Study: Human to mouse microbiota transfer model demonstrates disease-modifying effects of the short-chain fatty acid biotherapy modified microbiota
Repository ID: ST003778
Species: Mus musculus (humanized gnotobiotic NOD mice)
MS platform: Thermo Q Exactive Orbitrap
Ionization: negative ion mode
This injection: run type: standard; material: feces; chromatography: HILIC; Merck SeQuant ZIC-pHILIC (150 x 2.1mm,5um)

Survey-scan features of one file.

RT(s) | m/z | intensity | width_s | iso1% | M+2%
1182 | 294.903 | 1.4e5 | 125 | - | -
1182 | 352.864 | 4.9e4 | 80 | - | -
1183 | 319.876 | 3.2e4 | 102 | - | -
1184 | 223.910 | 3.8e4 | 90 | - | -
1184 | 515.791 | 3.8e4 | 24 | - | -
1185 | 210.932 | 3.5e4 | 155 | - | -
1185 | 434.800 | 3.1e4 | 13 | - | -
1186 | 344.877 | 6.1e4 | 62 | - | -
1186 | 372.862 | 3.1e4 | 32 | - | -
1187 | 276.893 | 8.4e4 | 106 | - | -
1187 | 464.794 | 4.1e4 | 13 | - | -
1187 | 395.822 | 3.8e4 | 122 | - | -
1188 | 434.844 | 1.2e5 | 149 | - | -
1188 | 500.817 | 8.0e4 | 104 | - | -
1188 | 502.785 | 3.8e4 | 35 | - | -
1188 | 523.777 | 3.3e4 | 16 | - | -
1190 | 654.713 | 3.2e4 | 27 | - | -
1190 | 575.762 | 3.1e4 | 17 | - | -
1191 | 314.858 | 6.2e4 | 36 | - | -
1191 | 445.796 | 3.4e4 | 52 | - | -
1192 | 440.818 | 4.5e4 | 96 | - | -
1192 | 383.854 | 3.7e4 | 13 | - | -
1193 | 367.838 | 6.5e4 | 123 | - | -
1193 | 317.866 | 4.7e4 | 95 | - | -
1193 | 332.844 | 3.6e4 | 14 | - | -
1193 | 497.777 | 3.2e4 | 10 | - | -
1193 | 423.804 | 3.2e4 | 16 | - | -
1194 | 568.773 | 3.8e4 | 11 | - | -
1194 | 618.741 | 3.0e4 | 8 | - | -
1195 | 238.914 | 7.4e4 | 111 | - | -
1195 | 432.831 | 5.6e4 | 46 | - | -
1195 | 504.795 | 4.0e4 | 104 | - | -
1195 | 520.769 | 3.8e4 | 53 | - | -
1195 | 321.846 | 3.5e4 | 55 | - | -
1195 | 585.759 | 3.3e4 | 26 | - | -
1196 | 386.838 | 5.1e4 | 28 | - | -
1197 | 400.867 | 1.0e5 | 97 | - | -
1197 | 412.833 | 6.9e4 | 74 | - | -
1197 | 536.784 | 5.9e4 | 119 | - | -
1198 | 614.739 | 3.7e4 | 29 | - | -
1198 | 325.854 | 3.5e4 | 26 | - | -
1198 | 421.833 | 3.0e4 | 23 | - | -
1198 | 600.762 | 3.5e4 | 11 | - | -
1198 | 644.715 | 3.0e4 | 10 | - | -
1199 | 291.895 | 1.2e5 | 115 | - | -
1199 | 326.867 | 1.0e5 | 138 | - | -
1199 | 519.771 | 3.2e4 | 22 | - | -
1200 | 387.836 | 7.0e4 | 51 | - | -
1200 | 300.895 | 6.4e4 | 9 | - | -
1200 | 334.855 | 5.7e4 | 83 | - | -
1200 | 420.822 | 5.1e4 | 73 | - | -
1200 | 482.804 | 4.9e4 | 121 | - | -
1200 | 464.820 | 4.9e4 | 82 | - | -
1200 | 449.803 | 3.6e4 | 31 | - | -
1201 | 299.882 | 4.8e4 | 47 | - | -
1202 | 550.762 | 3.5e4 | 7 | - | -
1202 | 586.753 | 3.4e4 | 66 | - | -
1202 | 497.807 | 3.4e4 | 72 | - | -
1202 | 554.767 | 3.3e4 | 28 | - | -
1202 | 364.873 | 3.2e4 | 88 | - | -
1202 | 505.794 | 3.2e4 | 26 | - | -
1203 | 564.767 | 3.5e4 | 17 | - | -
1204 | 384.827 | 4.3e4 | 27 | - | -
1204 | 565.764 | 3.6e4 | 74 | - | -
1204 | 672.706 | 3.3e4 | 6 | - | -
1204 | 390.845 | 3.1e4 | 11 | - | -
1205 | 437.810 | 5.0e4 | 54 | - | -
1205 | 341.846 | 3.4e4 | 37 | - | -
1206 | 350.869 | 9.3e4 | 168 | - | -
1206 | 296.872 | 3.8e4 | 20 | - | -
1206 | 540.764 | 3.1e4 | 23 | - | -
1207 | 471.809 | 3.7e4 | 69 | - | -
1207 | 351.866 | 3.6e4 | 113 | - | -
1208 | 342.865 | 3.0e4 | 15 | - | -
1209 | 349.856 | 7.8e4 | 73 | - | -
1209 | 516.790 | 4.9e4 | 107 | - | -
1209 | 142.051 | 3.7e4 | 372 | - | -
1209 | 290.878 | 3.2e4 | 22 | - | -
1209 | 167.058 | 3.0e4 | 30 | - | -
1210 | 636.729 | 4.1e4 | 36 | - | -
1210 | 604.744 | 3.3e4 | 46 | - | -
1210 | 447.833 | 3.2e4 | 66 | - | -
1210 | 239.140 | 3.1e4 | 24 | - | -
1211 | 422.834 | 4.2e4 | 45 | - | -
1211 | 382.857 | 4.1e4 | 28 | - | -
1212 | 341.869 | 1.5e5 | 131 | - | -
1212 | 311.892 | 6.1e4 | 88 | - | -
1213 | 258.909 | 6.5e4 | 42 | - | -
1214 | 361.865 | 1.1e5 | 82 | - | -
1214 | 309.879 | 8.0e4 | 104 | - | -
1214 | 414.847 | 5.8e4 | 34 | - | -
1214 | 432.831 | 4.1e4 | 51 | - | -
1214 | 668.718 | 3.5e4 | 8 | - | -
1215 | 306.897 | 1.1e5 | 345 | - | -
1215 | 273.884 | 1.1e5 | 168 | - | -
1215 | 451.813 | 4.4e4 | 107 | - | -
1215 | 414.804 | 3.5e4 | 59 | - | -
1216 | 249.884 | 4.1e4 | 9 | - | -
1216 | 473.805 | 3.9e4 | 42 | - | -
1216 | 390.845 | 3.5e4 | 12 | - | -
1216 | 442.017 | 3.2e4 | 138 | - | -
1217 | 265.896 | 4.8e4 | 91 | - | -
1217 | 583.748 | 3.9e4 | 17 | - | -
1218 | 450.816 | 1.0e5 | 205 | - | -
1218 | 374.829 | 4.9e4 | 52 | - | -
1218 | 365.844 | 3.1e4 | 32 | - | -
1218 | 497.777 | 3.1e4 | 13 | - | -
1219 | 616.736 | 3.0e4 | 12 | - | -
1220 | 359.852 | 1.2e5 | 119 | - | -
1220 | 369.852 | 8.1e4 | 63 | - | -
1220 | 368.872 | 6.1e4 | 130 | - | -
1220 | 532.775 | 4.5e4 | 127 | - | -
1220 | 370.845 | 3.8e4 | 67 | - | -
1221 | 306.870 | 1.5e5 | 157 | - | -
1221 | 600.762 | 3.2e4 | 23 | - | -
1221 | 486.783 | 3.0e4 | 10 | - | -
1222 | 316.869 | 7.0e4 | 106 | - | -
1222 | 418.824 | 3.8e4 | 12 | - | -
1222 | 561.758 | 3.6e4 | 30 | - | -
1222 | 615.736 | 3.4e4 | 28 | - | -
1222 | 352.894 | 3.0e4 | 136 | - | -
1222 | 523.778 | 3.7e4 | 36 | - | -
1223 | 410.824 | 1.0e5 | 195 | - | -
1223 | 462.808 | 5.2e4 | 61 | - | -
1223 | 578.770 | 3.8e4 | 12 | - | -
1223 | 486.812 | 3.5e4 | 13 | - | -
1223 | 289.388 | 3.3e4 | 41 | - | -
1224 | 343.860 | 3.5e4 | 56 | - | -
1226 | 358.857 | 1.6e5 | 168 | - | -
1227 | 116.950 | 4.0e4 | 412 | - | -
1227 | 638.738 | 3.8e4 | 14 | - | -
1227 | 368.851 | 3.7e4 | 27 | - | -
1228 | 360.851 | 3.9e4 | 71 | - | -
1229 | 604.741 | 4.0e4 | 12 | - | -
1229 | 594.743 | 4.0e4 | 66 | - | -
1230 | 597.751 | 3.0e4 | 14 | - | -
1231 | 341.845 | 3.9e4 | 37 | - | -
1231 | 332.845 | 3.7e4 | 27 | - | -
1231 | 312.859 | 3.6e4 | 21 | - | -
1231 | 325.874 | 3.1e4 | 27 | - | -
1232 | 544.770 | 4.4e4 | 81 | - | -
1232 | 413.807 | 3.4e4 | 54 | - | -
1233 | 459.800 | 6.6e4 | 83 | - | -
1233 | 503.796 | 3.5e4 | 43 | - | -
1233 | 423.805 | 3.1e4 | 22 | - | -
1234 | 533.775 | 5.2e4 | 103 | - | -
1234 | 453.826 | 5.1e4 | 142 | - | -
1234 | 501.785 | 4.0e4 | 25 | - | -
1234 | 644.719 | 3.6e4 | 51 | - | -
1234 | 540.764 | 3.0e4 | 30 | - | -
1235 | 461.812 | 7.0e4 | 89 | - | -
1235 | 573.751 | 3.1e4 | 20 | - | -
1235 | 290.878 | 3.0e4 | 13 | - | -
1236 | 429.823 | 8.1e4 | 102 | - | -
1236 | 514.793 | 4.4e4 | 154 | - | -
1236 | 342.864 | 3.3e4 | 28 | - | -
1236 | 421.834 | 3.2e4 | 20 | - | -
1236 | 176.933 | 3.0e4 | 72 | - | -
1237 | 467.787 | 4.0e4 | 60 | - | -
1237 | 325.854 | 3.3e4 | 44 | - | -
1237 | 718.692 | 3.3e4 | 39 | - | -
1237 | 593.746 | 3.0e4 | 12 | - | -
1238 | 498.778 | 3.5e4 | 38 | - | -
1239 | 417.812 | 4.7e4 | 113 | - | -
1239 | 357.843 | 4.4e4 | 70 | - | -
1240 | 640.712 | 3.6e4 | 9 | - | -
1240 | 307.869 | 3.3e4 | 82 | - | -
1242 | 381.819 | 3.6e4 | 13 | - | -
1243 | 263.888 | 4.5e4 | 58 | - | -
1243 | 500.785 | 3.5e4 | 17 | - | -
1243 | 277.895 | 3.2e4 | 8 | - | -
1243 | 610.722 | 3.1e4 | 6 | - | -
1244 | 245.900 | 3.2e4 | 45 | - | -
1244 | 519.771 | 3.2e4 | 61 | - | -
1245 | 479.795 | 5.1e4 | 103 | - | -
1245 | 676.707 | 3.8e4 | 5 | - | -
1246 | 520.769 | 4.1e4 | 102 | - | -
1246 | 90.977 | 3.2e4 | 15 | - | -
1247 | 411.839 | 8.4e4 | 84 | - | -
1247 | 448.803 | 3.6e4 | 25 | - | -
1247 | 654.711 | 3.2e4 | 7 | - | -
1247 | 547.781 | 3.0e4 | 9 | - | -
1248 | 376.840 | 9.5e4 | 147 | - | -
1248 | 616.740 | 3.9e4 | 31 | - | -
1249 | 515.791 | 3.2e4 | 13 | - | -
1249 | 559.747 | 3.2e4 | 7 | - | -
1250 | 632.722 | 4.2e4 | 13 | - | -
1250 | 583.749 | 4.1e4 | 33 | - | -
1251 | 356.843 | 1.1e5 | 135 | - | -
1251 | 391.842 | 9.4e4 | 138 | - | -
1251 | 502.786 | 3.1e4 | 25 | - | -
1251 | 337.861 | 3.0e4 | 12 | - | -
1252 | 553.768 | 3.4e4 | 65 | - | -
1253 | 523.778 | 3.0e4 | 20 | - | -
1254 | 296.872 | 5.0e4 | 16 | - | -
1254 | 383.854 | 3.3e4 | 78 | - | -
1254 | 418.824 | 3.2e4 | 17 | - | -
1255 | 409.826 | 1.0e5 | 120 | - | -
1255 | 323.858 | 9.8e4 | 138 | - | -
1255 | 373.831 | 7.6e4 | 53 | - | -
